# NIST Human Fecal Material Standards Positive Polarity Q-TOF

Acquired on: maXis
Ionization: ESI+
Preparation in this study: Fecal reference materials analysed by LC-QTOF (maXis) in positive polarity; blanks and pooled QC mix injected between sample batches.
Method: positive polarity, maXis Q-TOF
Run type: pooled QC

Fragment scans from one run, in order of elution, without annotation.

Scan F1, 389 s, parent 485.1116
strong (>30%): 485.1131
medium (5-30%): 184.8887

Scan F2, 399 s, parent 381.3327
strong (>30%): 381.3310
medium (5-30%): 95.0056 111.0366 112.0366 113.0184 127.0319 129.0473 131.0277 145.0397 347.2913 363.3200 365.2993
weak (<5%): 348.3021

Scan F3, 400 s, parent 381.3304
strong (>30%): 381.3298
medium (5-30%): 129.0475 145.0419 363.3205 365.3003
weak (<5%): 127.0301 131.0267 364.3192

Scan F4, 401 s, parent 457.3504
strong (>30%): 457.3514
medium (5-30%): 184.8932

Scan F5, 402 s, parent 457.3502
strong (>30%): 457.3503
medium (5-30%): 457.2798

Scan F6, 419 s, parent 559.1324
strong (>30%): 559.1320
medium (5-30%): 216.9241
weak (<5%): 90.9779 158.9644 184.8905 200.9487 226.9561 254.2438 557.3729 557.4258

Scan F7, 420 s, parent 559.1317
strong (>30%): 559.1314
medium (5-30%): 226.9497 557.4043
weak (<5%): 90.9750 158.9666 266.2851 302.2155 501.3864 538.5261 539.5286

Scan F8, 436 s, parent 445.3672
strong (>30%): 445.3656
medium (5-30%): 90.9740 176.0637 184.8910 187.0373 242.8462 262.8622 443.3455

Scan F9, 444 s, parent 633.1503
strong (>30%): 633.1501
medium (5-30%): 158.9658 226.9514
weak (<5%): 226.8766 264.2664 294.8647 355.0670 357.0688 362.9277 573.4490 629.4387 629.7710 630.4313 630.4838 631.3271 631.4564 631.4931 631.5314

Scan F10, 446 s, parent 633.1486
strong (>30%): 633.1504
medium (5-30%): 158.9642 226.9501 294.8639
weak (<5%): 90.9764 123.0389 226.8766 291.1293 355.0746 362.8494 598.4028 630.5289 631.4882

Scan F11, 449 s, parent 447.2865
strong (>30%): 187.0359
medium (5-30%): 90.9774 128.9533 176.0629 184.8904 188.0401 205.0488 249.1152 262.8652 391.2090 445.2851 445.3650

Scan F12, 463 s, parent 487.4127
strong (>30%): 487.4123
medium (5-30%): 90.9773 158.9643 226.9518 485.3643 485.3974
weak (<5%): 104.9931 119.0084 123.0466 216.9219 284.8171

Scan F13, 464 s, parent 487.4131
strong (>30%): 487.4127
medium (5-30%): 90.9775 158.9617 485.3588 485.3926
weak (<5%): 80.9507 104.9912 119.0100 123.0421 216.9234 226.9524 485.2343

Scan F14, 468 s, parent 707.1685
strong (>30%): 707.1708
medium (5-30%): 200.9520 226.9520 704.5335
weak (<5%): 86.0955 137.0546 158.9644 174.9550 252.8739 336.9266 362.9363 703.5544 705.3692 705.5409

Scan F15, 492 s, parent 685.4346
strong (>30%): 685.4349
weak (<5%): 123.0417 158.9639 207.0627 216.9229 218.9209 226.9510 625.5245 627.5316 667.7973 682.4710 682.5470 683.5529 683.6176

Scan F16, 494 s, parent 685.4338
strong (>30%): 685.4357
weak (<5%): 216.9216 683.6128

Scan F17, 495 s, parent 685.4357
strong (>30%): 685.4349
weak (<5%): 683.6259

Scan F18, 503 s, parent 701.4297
strong (>30%): 226.9512 701.4285
medium (5-30%): 158.9640
weak (<5%): 90.9762 123.0408 200.9514 227.9576 294.9390 362.9294 430.9087 641.5720 698.0009 698.4871 698.6459 699.3974 699.4864 699.5252 699.5760 699.6171

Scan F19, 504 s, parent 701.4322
strong (>30%): 226.9512 701.4301
medium (5-30%): 158.9645 362.9266
weak (<5%): 90.9771 123.0461 200.9510 227.9562 294.9385 430.9127 671.3859 698.4994 698.5640 698.6226 698.7003 699.1996 699.4111 699.4914 699.5683

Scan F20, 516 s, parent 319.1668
strong (>30%): 319.1671
medium (5-30%): 184.8883 213.1126 237.1151 238.1099 278.1397 279.1439
weak (<5%): 107.0603 212.1040

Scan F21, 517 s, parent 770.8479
strong (>30%): 226.9516
medium (5-30%): 158.9634 294.9389 362.9262 430.9133
weak (<5%): 90.9775 200.9507 227.9545 363.9321 431.9185 498.9040 566.8872

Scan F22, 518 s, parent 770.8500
strong (>30%): 226.9514
medium (5-30%): 90.9762 158.9641 294.9383 362.9271 430.9137
weak (<5%): 227.9548 228.9566 363.9283 431.9159 498.9054 566.8951

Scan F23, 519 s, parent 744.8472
strong (>30%): 200.9527 336.9261
medium (5-30%): 158.9639 226.9511 268.9395 404.9147 472.8996
weak (<5%): 90.9761 227.9564 268.8629 337.9271 362.9271 378.9152 446.9022 514.8938 582.8787 650.8578
